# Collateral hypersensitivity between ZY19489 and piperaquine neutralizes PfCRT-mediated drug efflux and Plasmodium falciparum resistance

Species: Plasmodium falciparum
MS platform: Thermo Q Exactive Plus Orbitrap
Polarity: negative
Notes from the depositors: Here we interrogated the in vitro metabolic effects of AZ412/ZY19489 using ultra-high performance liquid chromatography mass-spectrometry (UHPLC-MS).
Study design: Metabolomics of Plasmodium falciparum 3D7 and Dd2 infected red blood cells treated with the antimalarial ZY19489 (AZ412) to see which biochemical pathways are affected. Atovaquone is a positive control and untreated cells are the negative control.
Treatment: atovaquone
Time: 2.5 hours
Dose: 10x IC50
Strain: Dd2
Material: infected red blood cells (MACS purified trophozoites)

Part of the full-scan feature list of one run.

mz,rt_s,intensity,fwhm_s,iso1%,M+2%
280.177,544,9.8e4,152,-,-
127.001,546,3.1e5,86,-,-
105.017,546,1.9e5,60,-,-
119.035,546,1.4e5,27,-,-
155.002,546,1.3e5,104,-,-
140.108,546,1.0e5,167,-,-
161.026,546,8.0e4,35,-,-
147.047,546,6.8e4,58,-,-
219.087,547,3.1e5,86,10,-
159.066,547,1.4e5,92,-,-
104.021,547,8.7e4,60,-,-
306.193,547,8.1e4,319,-,-
217.003,548,4.3e5,109,-,-
205.072,548,7.5e4,17,-,-
112.986,548,6.8e4,85,-,-
184.002,548,1.7e5,17,-,-
218.103,548,8.8e4,91,-,-
143.991,561,2.7e5,8,-,-
124.984,561,3.8e5,7,-,-
243.899,562,1.6e5,8,-,-
161.914,563,6.8e4,8,-,-
155.010,566,8.5e4,7,-,-
177.021,568,1.0e5,87,-,-
100.040,569,2.5e5,75,-,-
85.029,569,1.2e5,55,-,-
308.208,570,1.2e5,126,-,-
133.031,570,7.5e4,7,-,-
204.124,570,7.1e4,36,-,-
322.045,578,2.6e5,13,10,-
218.140,585,5.0e5,7,-,-
157.087,585,4.4e5,6,-,-
259.023,588,7.7e4,19,-,-
218.140,588,4.9e5,4,-,-
155.072,596,6.5e5,19,-,-
218.140,600,5.5e5,7,-,-
662.604,600,2.6e5,7,10,-
540.054,600,2.6e5,8,16,-
694.129,600,1.4e5,8,24,-
993.658,600,1.1e5,6,69,-
744.107,600,9.5e4,11,28,-
214.182,603,4.4e5,26,-,-
214.182,606,5.5e5,5,-,-
218.140,609,5.5e5,8,-,-
226.145,610,4.9e5,7,-,-
226.145,612,4.9e5,5,-,-
217.003,612,4.5e5,28,-,-
218.140,612,5.9e5,5,-,-
157.087,612,5.3e5,31,-,-
175.042,612,2.9e5,77,-,-
214.182,614,5.8e5,6,-,-
214.182,616,6.1e5,3,-,-
168.991,617,6.8e4,16,-,-
217.003,624,4.7e5,7,-,-
157.087,629,5.5e5,20,-,-
145.051,633,1.4e5,8,-,-
217.003,634,5.1e5,13,-,-
217.003,640,5.3e5,14,-,-
157.087,640,5.2e5,7,-,-
306.050,646,6.6e4,8,-,-
160.936,649,1.3e5,163,-,-
133.051,657,7.6e4,34,-,-
177.021,658,6.8e4,19,-,-
219.088,666,1.6e5,5,-,-
157.087,669,6.3e5,36,-,-
226.145,669,5.4e5,315,-,-
147.066,677,1.3e5,6,-,-
218.104,683,9.5e4,8,-,-
157.087,685,6.4e5,31,-,-
116.035,685,2.2e5,24,-,-
218.104,685,1.1e5,3,-,-
205.072,685,6.6e4,40,-,-
369.022,689,1.6e5,6,12,-
232.119,701,4.8e5,71,-,-
171.067,702,4.1e5,12,8,-
172.098,705,5.3e5,32,-,-
195.033,706,2.4e5,7,6,-
205.072,706,6.8e4,9,-,-
205.072,708,7.7e4,3,-,-
172.098,708,6.1e5,3,-,-
153.016,708,4.2e5,132,-,-
152.019,708,3.1e5,133,-,-
179.015,708,6.6e4,37,-,-
172.901,709,1.1e5,6,-,-
174.899,709,1.1e5,6,-,-
172.098,711,6.3e5,3,-,-
339.040,711,2.4e5,7,7,-
177.077,713,3.0e5,63,8,-
205.072,713,8.5e4,5,-,-
157.087,716,6.0e5,5,-,-
261.038,718,4.6e5,5,7,-
155.011,718,1.0e5,47,-,-
151.023,719,1.1e5,142,-,-
133.009,719,7.9e4,137,-,-
154.015,719,7.7e4,53,-,-
173.082,720,6.1e5,35,-,-
259.023,720,9.6e4,12,-,-
205.072,722,1.1e5,11,-,-
248.033,723,1.4e5,6,8,-
116.035,724,2.9e5,29,-,-
217.089,727,7.1e4,33,-,-
219.088,729,5.2e5,73,-,-
218.104,729,2.0e5,35,10,-
262.130,729,7.2e4,33,-,-
209.059,730,1.1e5,37,-,-
205.072,731,1.1e5,21,-,-
214.182,733,6.5e5,19,-,-
483.185,733,2.9e5,6,19,-
210.150,733,2.9e5,19,15,-
199.023,736,1.0e5,6,-,-
344.281,736,8.9e4,8,23,-
202.988,740,2.5e5,27,5,-
299.007,740,1.3e5,22,12,-
332.147,740,7.5e4,6,-,-
201.026,740,6.6e4,23,-,-
218.007,742,9.1e4,24,19,-
111.045,742,7.2e4,6,-,-
155.035,743,1.8e5,6,8,-
232.119,744,5.8e5,110,11,-
245.035,745,1.5e5,43,-,-
151.040,746,7.1e4,6,-,-
214.182,750,6.5e5,3,-,-
246.135,750,9.7e4,132,13,-
205.072,750,9.5e4,5,-,-
394.124,755,7.2e4,7,-,-
204.124,756,6.8e4,43,-,-
183.028,759,8.8e4,29,-,-
354.129,761,6.7e4,6,-,-
207.049,761,1.0e5,30,-,-
152.072,763,8.1e4,7,-,-
142.051,764,1.0e5,23,-,-
179.015,769,7.3e4,4,-,-
115.004,770,1.5e5,12,-,-
245.114,770,1.5e5,6,-,-
169.048,772,4.6e5,48,7,-
200.166,772,1.5e5,52,-,-
261.135,772,6.6e4,59,-,-
247.057,774,1.9e5,6,9,-
168.067,775,3.6e5,71,-,-
246.171,775,2.3e5,234,14,-
151.020,775,2.0e5,60,-,-
195.027,775,1.7e5,52,-,-
150.024,775,1.5e5,59,-,-
194.031,776,1.7e5,52,-,-
218.104,776,1.0e5,17,-,-
147.047,776,8.0e4,62,-,-
244.192,776,7.6e4,31,-,-
161.082,776,1.5e5,10,9,-
238.038,779,1.1e5,59,-,-
205.072,779,9.2e4,34,-,-
131.014,779,8.6e4,57,-,-
275.089,779,4.7e5,6,13,-
218.031,780,1.1e5,57,-,-
219.028,780,9.5e4,49,15,-
159.030,781,2.6e5,10,8,-
219.031,781,8.4e4,58,-,-
179.015,781,7.9e4,20,-,-
239.034,781,8.0e4,58,-,-
138.056,782,6.7e5,6,8,-
182.046,782,1.2e5,6,-,-
220.027,783,1.6e5,59,-,-
131.035,783,3.4e5,10,8,-
221.023,786,1.3e5,59,-,-
261.073,786,3.1e5,6,10,-
218.104,786,9.2e4,9,-,-
262.038,786,8.2e4,50,-,-
243.062,786,6.9e4,6,-,-
229.047,787,1.1e5,6,-,-
234.135,787,1.0e5,77,-,-
247.057,788,6.4e5,6,9,-
197.023,790,1.9e5,62,-,-
289.047,790,7.7e4,7,-,-
291.042,791,5.1e5,5,5,8
290.046,791,3.7e5,5,5,9
201.033,791,1.6e5,7,-,-
176.033,791,1.2e5,6,-,-
274.962,791,9.8e4,6,-,-
205.072,791,8.2e4,11,-,-
257.039,791,3.0e5,7,8,-
346.126,791,2.0e5,7,14,-
158.010,791,1.6e5,7,-,-
154.015,791,8.2e4,9,-,-
288.050,791,7.1e4,7,-,-
289.050,791,6.8e4,5,-,-
373.062,792,5.0e5,6,10,-
187.061,792,9.7e4,12,-,-
114.020,792,7.5e4,10,-,-
196.026,793,1.8e5,62,-,-
189.077,793,1.4e5,14,-,-
218.104,793,8.1e4,6,-,-
147.066,794,9.6e4,22,-,-
363.035,796,5.2e5,6,11,-
258.208,799,1.2e5,25,-,-
202.109,799,1.1e5,21,-,-
245.032,800,1.8e5,9,-,-
291.032,800,1.6e5,9,-,-
290.035,800,1.6e5,9,-,-
133.003,800,9.4e4,2,-,-
158.014,800,1.6e5,9,-,-
274.026,801,3.4e5,4,10,38
223.024,801,1.7e5,7,-,-
215.018,801,1.5e5,5,17,56
231.032,801,6.7e4,8,-,-
249.020,802,6.4e5,7,4,8
159.011,802,6.2e5,9,5,63
203.018,802,3.2e5,10,-,-
181.013,802,1.8e5,7,-,-
289.018,802,1.3e5,4,-,-
160.010,802,1.0e5,8,-,-
411.127,802,6.7e4,5,-,-
248.024,803,4.9e5,7,3,7
202.021,803,1.7e5,10,-,-
222.028,803,9.1e4,7,-,-
289.038,804,7.7e4,8,-,-
261.040,805,2.6e5,6,-,-
260.044,805,1.9e5,6,-,-
303.229,805,8.1e4,16,-,-
173.026,806,1.1e5,6,-,-
129.020,806,7.5e4,6,-,-
917.222,807,2.0e5,4,90,-
928.213,807,7.9e4,6,74,-
633.127,807,5.8e5,9,21,7
145.051,807,5.2e5,7,6,-
112.041,807,2.6e5,9,-,-
306.077,807,7.6e4,7,-,-
217.069,808,7.7e4,9,-,-
306.067,809,2.0e5,6,-,-
218.065,809,1.7e5,9,-,-
191.093,811,5.1e5,4,-,-
554.124,811,3.7e5,6,21,7
117.056,811,3.3e5,21,6,-
131.035,812,3.9e5,7,6,-
228.197,812,3.4e5,27,-,-
145.087,812,5.9e5,44,-,-
338.067,812,3.3e5,6,10,-
218.103,812,9.3e4,16,-,-
171.066,813,2.1e5,11,-,-
275.089,816,2.4e5,6,11,-
259.130,816,2.0e5,6,12,-
354.062,816,1.9e5,6,10,-
417.200,816,1.2e5,6,17,-
262.076,816,8.2e4,6,-,-
154.087,816,3.2e5,22,9,-
219.087,816,2.5e5,34,-,-
202.988,816,1.3e5,30,-,-
179.015,816,8.9e4,11,-,-
245.078,816,8.0e4,5,-,-
188.057,817,2.4e5,6,8,-
231.062,817,1.7e5,5,14,-
188.093,818,1.1e5,12,-,-
112.986,819,3.1e5,10,-,-
242.213,821,9.1e4,21,-,-
245.035,821,6.9e4,28,-,-
161.046,825,4.1e5,13,-,-
166.996,825,1.8e5,6,-,-
261.020,825,1.7e5,4,-,-
376.137,825,1.4e5,6,19,-
260.024,825,1.2e5,5,-,-
259.025,825,8.7e4,5,-,-
373.173,825,7.7e4,6,-,-
313.018,825,6.7e4,4,-,-
258.029,826,7.0e4,4,-,-
197.082,827,8.0e4,10,-,-
153.056,828,8.9e4,25,-,-
217.089,828,8.4e4,11,-,-
219.085,828,6.8e4,11,-,-
254.104,828,8.5e4,6,-,-
305.103,828,7.5e4,9,-,-
130.051,830,2.9e5,10,7,-
161.082,831,6.8e5,10,-,-
219.124,831,8.1e4,40,-,-
158.082,831,1.5e5,17,-,-
151.023,831,9.6e4,32,-,-
222.114,831,7.1e4,9,-,-
262.038,835,1.5e5,14,-,-
238.038,835,1.2e5,14,-,-
239.034,835,9.2e4,14,-,-
175.061,835,9.1e4,11,-,-
604.071,835,4.8e5,6,17,-
587.031,835,1.9e5,6,16,-
220.027,835,1.9e5,16,-,-
197.023,835,1.8e5,31,-,-
196.026,835,1.7e5,31,-,-
221.023,835,1.7e5,14,12,-
219.031,835,9.7e4,16,-,-
263.035,835,9.5e4,12,-,-
131.014,835,8.9e4,16,-,-
443.125,836,6.7e4,6,-,-
402.011,837,2.1e5,6,-,-
194.030,837,1.7e5,14,-,-
275.018,838,5.0e5,7,8,-
151.020,838,2.0e5,16,-,-
218.031,838,1.6e5,14,-,-
195.027,838,1.6e5,14,-,-
150.024,838,1.4e5,16,-,-
219.028,838,1.3e5,14,16,-
628.057,838,1.2e5,5,23,-
178.018,838,6.6e4,4,-,-
232.156,838,4.1e5,24,-,-
242.176,838,1.1e5,15,-,-
179.015,838,9.0e4,10,-,-
217.035,838,8.5e4,14,-,-
133.009,838,7.5e4,17,-,-
382.101,839,2.3e5,5,15,-
265.083,839,1.0e5,5,-,-
153.016,840,3.8e5,15,-,-
152.019,840,2.7e5,17,-,-
297.135,840,1.9e5,4,17,-
357.156,840,1.2e5,7,-,-
160.936,840,8.0e4,16,-,-
176.961,841,5.9e5,2,-,-
147.030,841,5.8e5,5,5,-
372.903,841,5.8e5,20,-,-
184.986,841,5.4e5,2,-,-
782.040,841,1.1e5,6,-,-
130.944,841,1.0e5,40,-,-
186.077,841,1.0e5,7,-,-
115.004,841,2.1e5,5,-,-
246.956,841,1.3e5,5,-,-
199.007,841,7.8e4,8,-,-
159.030,841,7.4e4,7,-,-
270.171,842,3.0e5,6,11,-
177.040,842,2.0e5,5,-,-
282.098,842,7.6e4,5,-,-
182.082,842,6.6e4,11,-,-
274.882,842,2.0e5,9,-,-
202.949,842,1.9e5,8,-,-
210.041,842,1.8e5,5,-,-
209.013,842,1.3e5,6,-,-
117.019,842,9.6e4,8,-,-
593.127,842,8.9e4,5,-,-
224.024,842,7.5e4,5,-,-
268.132,842,6.9e4,6,-,-
174.952,843,4.6e5,6,-,-
214.969,843,4.4e5,9,-,-
174.973,843,3.9e5,3,-,-
254.104,843,2.6e5,7,15,-
189.041,843,1.4e5,7,-,-
174.925,843,1.4e5,8,-,-
174.988,843,1.3e5,7,-,-
290.968,843,1.2e5,6,-,-
305.069,843,1.2e5,7,22,-
417.163,843,1.0e5,6,-,-
191.056,843,9.9e4,8,-,-
709.839,843,7.2e4,9,-,-
889.804,843,7.0e4,8,-,-
248.951,843,7.0e4,4,-,-
199.957,844,4.0e5,8,-,-
174.939,844,3.8e5,3,-,-
533.874,844,1.7e5,8,-,-
368.936,844,1.5e5,6,-,-
213.973,844,1.2e5,8,-,-
951.903,844,1.2e5,6,-,-
350.871,844,1.2e5,8,-,-
168.981,844,9.6e4,8,-,-
378.913,844,8.3e4,8,-,-
384.903,844,8.1e4,6,-,-
224.998,844,7.7e4,6,-,-
350.851,844,7.6e4,8,-,-
625.858,844,1.1e5,9,-,-
703.351,844,9.1e4,4,-,-
357.910,845,5.1e5,6,-,-
790.832,845,5.0e5,6,13,-
614.867,845,3.7e5,7,11,-
690.918,845,3.0e5,6,-,-
739.394,845,2.7e5,6,-,-
209.986,845,2.7e5,6,-,-
915.359,845,2.1e5,6,-,-
564.832,845,1.2e5,9,-,-
388.868,845,1.1e5,18,-,-
465.359,845,8.2e4,7,-,-
378.964,845,7.7e4,5,-,-
152.986,845,7.4e4,9,-,-
890.792,845,7.1e4,5,-,-
827.879,845,6.8e4,6,-,-
651.412,845,6.6e4,8,-,-
110.976,845,6.6e4,29,-,-
534.871,845,6.3e5,8,-,-
212.978,845,5.3e5,6,-,-
127.575,845,4.3e5,8,-,-
579.797,845,3.1e5,11,-,-
827.376,845,2.9e5,6,9,-
710.835,845,2.2e5,9,-,-
450.882,845,1.7e5,6,-,-
712.879,845,1.3e5,5,-,-
368.999,845,1.3e5,5,-,-
211.981,845,1.2e5,6,-,-
802.810,845,1.0e5,5,-,-
542.856,845,9.9e4,5,-,-
544.964,845,7.3e4,5,-,-
653.302,845,6.7e4,2,-,-
538.864,846,3.4e5,6,-,-
626.847,846,3.1e5,6,-,-
714.829,846,2.2e5,5,-,-
966.796,846,1.2e5,5,31,-
553.341,846,1.1e5,9,-,-
801.823,846,1.0e5,8,-,-
282.953,846,9.5e4,8,-,-
174.627,846,9.2e4,9,-,-
641.323,846,8.1e4,6,-,-
729.305,846,6.8e4,6,-,-
